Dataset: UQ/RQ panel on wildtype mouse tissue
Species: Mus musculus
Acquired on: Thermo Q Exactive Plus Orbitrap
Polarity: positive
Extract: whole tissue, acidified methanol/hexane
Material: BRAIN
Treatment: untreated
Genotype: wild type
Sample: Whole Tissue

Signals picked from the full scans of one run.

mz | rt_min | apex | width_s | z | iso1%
818.559 | 10.64 | 4.2e4 | 2 | - | -
822.592 | 10.64 | 3.5e4 | 1 | - | -
847.626 | 10.64 | 3.5e4 | 2 | - | -
854.559 | 10.65 | 2.6e4 | 8 | - | -
883.516 | 10.65 | 3.6e4 | 35 | - | -
817.580 | 10.65 | 3.3e4 | 2 | - | -
604.528 | 10.66 | 5.5e4 | 2 | - | -
878.578 | 10.66 | 3.5e4 | 3 | 1 | 59
842.576 | 10.66 | 4.5e4 | 2 | - | -
895.627 | 10.66 | 2.5e4 | 6 | - | -
604.424 | 10.67 | 4.4e4 | 1 | - | -
691.459 | 10.67 | 3.5e4 | 4 | - | -
630.630 | 10.67 | 3.4e4 | 4 | - | -
648.441 | 10.67 | 3.2e4 | 9 | - | -
847.636 | 10.67 | 3.6e4 | 4 | - | -
818.548 | 10.67 | 3.4e4 | 1 | - | -
877.553 | 10.67 | 2.6e4 | 1 | - | -
903.593 | 10.68 | 3.8e4 | 6 | - | -
828.542 | 10.68 | 5.4e4 | 2 | - | -
856.508 | 10.68 | 3.1e4 | 1 | - | -
802.579 | 10.68 | 5.4e4 | 29 | - | -
862.538 | 10.68 | 3.2e4 | 2 | - | -
822.593 | 10.69 | 3.8e4 | 1 | - | -
856.492 | 10.69 | 3.4e4 | 4 | - | -
800.623 | 10.69 | 2.6e4 | 2 | - | -
831.563 | 10.69 | 3.3e4 | 5 | - | -
891.467 | 10.69 | 3.2e4 | 12 | - | -
818.555 | 10.70 | 3.7e4 | 1 | - | -
630.619 | 10.70 | 2.4e4 | 4 | - | -
831.582 | 10.70 | 3.2e4 | 4 | - | -
816.702 | 10.72 | 6.0e4 | 18 | - | -
861.501 | 10.72 | 5.2e4 | 13 | - | -
795.564 | 10.72 | 2.8e4 | 1 | - | -
760.810 | 10.72 | 4.5e4 | 1 | - | -
828.564 | 10.72 | 6.2e4 | 2 | - | -
847.625 | 10.73 | 3.4e4 | 5 | - | -
639.577 | 10.73 | 2.9e4 | 2 | - | -
800.621 | 10.74 | 2.5e4 | 3 | - | -
901.522 | 10.74 | 2.4e4 | 3 | - | -
709.511 | 10.74 | 4.5e4 | 1 | - | -
851.486 | 10.74 | 2.8e4 | 1 | 1 | 75
691.468 | 10.74 | 2.7e4 | 12 | 1 | 43
630.630 | 10.74 | 3.5e4 | 2 | - | -
890.452 | 10.75 | 5.8e4 | 8 | - | -
798.557 | 10.76 | 7.3e4 | 2 | - | -
910.539 | 10.77 | 3.3e4 | 10 | 1 | 67
856.505 | 10.77 | 3.2e4 | 7 | - | -
831.562 | 10.77 | 2.8e4 | 6 | - | -
852.481 | 10.77 | 2.6e4 | 2 | - | -
822.599 | 10.77 | 3.9e4 | 2 | - | -
830.584 | 10.77 | 6.2e4 | 5 | - | -
818.552 | 10.77 | 4.7e4 | 4 | - | -
844.547 | 10.77 | 4.7e4 | 14 | - | -
639.572 | 10.77 | 3.1e4 | 34 | - | -
862.526 | 10.78 | 4.4e4 | 7 | - | -
816.560 | 10.78 | 4.8e4 | 1 | - | -
799.549 | 10.78 | 2.9e4 | 2 | - | -
633.522 | 10.78 | 3.6e4 | 12 | - | -
770.516 | 10.79 | 8.7e4 | 1 | - | -
886.551 | 10.79 | 4.8e4 | 9 | - | -
850.491 | 10.79 | 4.4e4 | 9 | - | -
607.510 | 10.79 | 4.4e4 | 9 | - | -
828.567 | 10.79 | 5.4e4 | 2 | - | -
607.496 | 10.79 | 4.1e4 | 1 | - | -
818.548 | 10.79 | 3.5e4 | 2 | - | -
800.515 | 10.80 | 2.9e4 | 1 | - | -
846.490 | 10.80 | 2.5e4 | 3 | - | -
816.581 | 10.80 | 5.2e4 | 3 | - | -
861.505 | 10.80 | 5.3e4 | 5 | - | -
844.555 | 10.80 | 4.5e4 | 3 | - | -
828.540 | 10.81 | 6.0e4 | 11 | - | -
890.463 | 10.81 | 5.3e4 | 1 | - | -
902.563 | 10.81 | 4.9e4 | 8 | - | -
878.576 | 10.81 | 4.4e4 | 14 | - | -
850.469 | 10.81 | 4.0e4 | 1 | - | -
901.511 | 10.81 | 2.6e4 | 3 | - | -
848.471 | 10.81 | 2.5e4 | 1 | 1 | 49
803.566 | 10.81 | 2.4e4 | 4 | - | -
856.492 | 10.82 | 3.8e4 | 4 | - | -
798.563 | 10.82 | 6.7e4 | 2 | - | -
851.488 | 10.82 | 3.0e4 | 4 | - | -
844.537 | 10.82 | 3.7e4 | 1 | - | -
903.569 | 10.82 | 2.9e4 | 16 | - | -
770.517 | 10.83 | 7.8e4 | 1 | - | -
830.567 | 10.83 | 4.5e4 | 4 | - | -
889.586 | 10.84 | 3.0e4 | 2 | - | -
931.492 | 10.84 | 2.5e4 | 9 | - | -
818.567 | 10.84 | 3.5e4 | 1 | - | -
816.579 | 10.84 | 4.5e4 | 2 | - | -
901.516 | 10.84 | 2.5e4 | 7 | - | -
630.630 | 10.85 | 3.7e4 | 5 | - | -
829.538 | 10.85 | 3.1e4 | 4 | - | -
818.553 | 10.85 | 3.0e4 | 1 | - | -
879.565 | 10.85 | 2.5e4 | 4 | - | -
770.494 | 10.85 | 7.6e4 | 2 | - | -
852.474 | 10.85 | 3.8e4 | 5 | - | -
803.577 | 10.85 | 2.8e4 | 1 | - | -
896.477 | 10.85 | 2.5e4 | 2 | - | -
798.559 | 10.86 | 6.2e4 | 2 | - | -
822.605 | 10.86 | 3.5e4 | 3 | - | -
817.562 | 10.86 | 2.9e4 | 7 | - | -
844.534 | 10.86 | 2.7e4 | 1 | - | -
850.489 | 10.87 | 4.1e4 | 3 | 1 | 69
889.566 | 10.87 | 3.1e4 | 1 | - | -
770.517 | 10.87 | 7.9e4 | 3 | - | -
844.554 | 10.87 | 3.2e4 | 1 | - | -
818.563 | 10.88 | 3.5e4 | 2 | - | -
760.294 | 10.88 | 4.2e4 | 1 | - | -
842.567 | 10.88 | 3.0e4 | 1 | - | -
877.549 | 10.88 | 2.4e4 | 4 | - | -
822.459 | 10.89 | 3.2e4 | 1 | - | -
760.809 | 10.89 | 3.4e4 | 1 | - | -
805.447 | 10.89 | 3.4e4 | 3 | - | -
798.576 | 10.89 | 6.0e4 | 2 | - | -
942.477 | 10.90 | 2.7e4 | 10 | - | -
760.214 | 10.90 | 2.5e4 | 1 | - | -
842.568 | 10.90 | 2.9e4 | 7 | - | -
826.471 | 10.90 | 2.8e4 | 3 | - | -
770.493 | 10.91 | 5.7e4 | 2 | - | -
829.498 | 10.91 | 2.5e4 | 2 | - | -
816.558 | 10.91 | 4.5e4 | 8 | - | -
878.557 | 10.91 | 3.1e4 | 1 | - | -
857.490 | 10.91 | 2.9e4 | 4 | - | -
870.462 | 10.91 | 2.9e4 | 2 | - | -
912.533 | 10.91 | 2.7e4 | 4 | - | -
823.460 | 10.91 | 2.7e4 | 3 | - | -
830.467 | 10.91 | 6.1e4 | 3 | - | -
910.530 | 10.91 | 3.6e4 | 4 | - | -
908.511 | 10.91 | 2.9e4 | 7 | - | -
804.451 | 10.92 | 7.0e4 | 3 | - | -
830.444 | 10.92 | 6.2e4 | 3 | - | -
824.444 | 10.92 | 3.9e4 | 3 | - | -
821.604 | 10.92 | 2.8e4 | 1 | - | -
869.462 | 10.92 | 2.8e4 | 5 | - | -
780.462 | 10.92 | 4.3e4 | 2 | - | -
849.471 | 10.92 | 3.8e4 | 7 | - | -
868.446 | 10.92 | 3.4e4 | 10 | - | -
802.474 | 10.92 | 2.8e4 | 2 | - | -
805.431 | 10.92 | 6.3e4 | 9 | - | -
886.533 | 10.92 | 3.9e4 | 2 | - | -
941.480 | 10.92 | 3.9e4 | 18 | 1 | 78
798.567 | 10.92 | 5.6e4 | 2 | - | -
891.456 | 10.92 | 3.7e4 | 15 | - | -
807.455 | 10.93 | 5.5e4 | 10 | - | -
905.587 | 10.93 | 4.3e4 | 2 | - | -
898.481 | 10.93 | 2.6e4 | 6 | - | -
852.479 | 10.93 | 6.8e4 | 12 | - | -
831.451 | 10.93 | 5.3e4 | 9 | - | -
824.466 | 10.93 | 3.5e4 | 1 | 1 | 68
630.630 | 10.93 | 3.3e4 | 4 | - | -
842.442 | 10.93 | 2.7e4 | 7 | - | -
865.511 | 10.93 | 4.9e4 | 10 | - | -
832.464 | 10.93 | 4.2e4 | 3 | - | -
781.458 | 10.93 | 3.8e4 | 11 | - | -
785.602 | 10.94 | 7.5e4 | 2 | - | -
943.487 | 10.94 | 5.9e4 | 9 | - | -
850.463 | 10.94 | 5.3e4 | 6 | - | -
826.451 | 10.94 | 3.3e4 | 2 | - | -
915.438 | 10.94 | 3.2e4 | 7 | - | -
901.496 | 10.94 | 2.4e4 | 3 | - | -
806.451 | 10.94 | 7.7e4 | 5 | - | -
895.463 | 10.94 | 5.8e4 | 12 | 1 | 66
912.528 | 10.94 | 2.8e4 | 4 | - | -
848.459 | 10.94 | 4.8e4 | 10 | - | -
784.027 | 10.94 | 2.4e4 | 8 | - | -
846.464 | 10.95 | 6.0e4 | 10 | - | -
898.467 | 10.95 | 2.7e4 | 1 | - | -
854.468 | 10.95 | 7.0e4 | 11 | 1 | 69
804.451 | 10.95 | 6.4e4 | 3 | - | -
845.445 | 10.95 | 3.8e4 | 7 | - | -
827.465 | 10.95 | 2.5e4 | 1 | - | -
856.484 | 10.96 | 4.8e4 | 19 | - | -
886.548 | 10.96 | 4.6e4 | 8 | - | -
869.452 | 10.96 | 3.4e4 | 7 | - | -
818.562 | 10.96 | 2.4e4 | 4 | - | -
945.491 | 10.96 | 3.9e4 | 9 | - | -
889.552 | 10.96 | 3.0e4 | 1 | - | -
785.593 | 10.96 | 8.3e4 | 2 | - | -
851.475 | 10.96 | 3.5e4 | 6 | - | -
866.490 | 10.96 | 3.4e4 | 4 | - | -
911.530 | 10.96 | 2.4e4 | 3 | - | -
878.555 | 10.97 | 3.5e4 | 3 | - | -
816.707 | 10.97 | 4.4e4 | 2 | - | -
847.471 | 10.97 | 4.3e4 | 11 | - | -
916.447 | 10.97 | 3.4e4 | 10 | - | -
870.460 | 10.97 | 3.0e4 | 7 | - | -
830.465 | 10.97 | 4.9e4 | 3 | - | -
821.603 | 10.98 | 3.1e4 | 5 | - | -
823.441 | 10.98 | 2.9e4 | 2 | - | -
776.031 | 10.98 | 2.4e4 | 10 | - | -
944.486 | 10.98 | 5.6e4 | 12 | - | -
607.510 | 10.98 | 3.4e4 | 12 | - | -
889.569 | 10.98 | 3.1e4 | 6 | - | -
802.565 | 10.98 | 3.0e4 | 3 | - | -
843.425 | 10.99 | 3.2e4 | 6 | - | -
910.539 | 10.99 | 2.9e4 | 3 | 1 | 70
818.573 | 10.99 | 3.2e4 | 1 | - | -
630.630 | 10.99 | 3.0e4 | 3 | - | -
931.498 | 11.00 | 2.9e4 | 11 | - | -
789.041 | 11.00 | 3.3e4 | 8 | 1 | 57
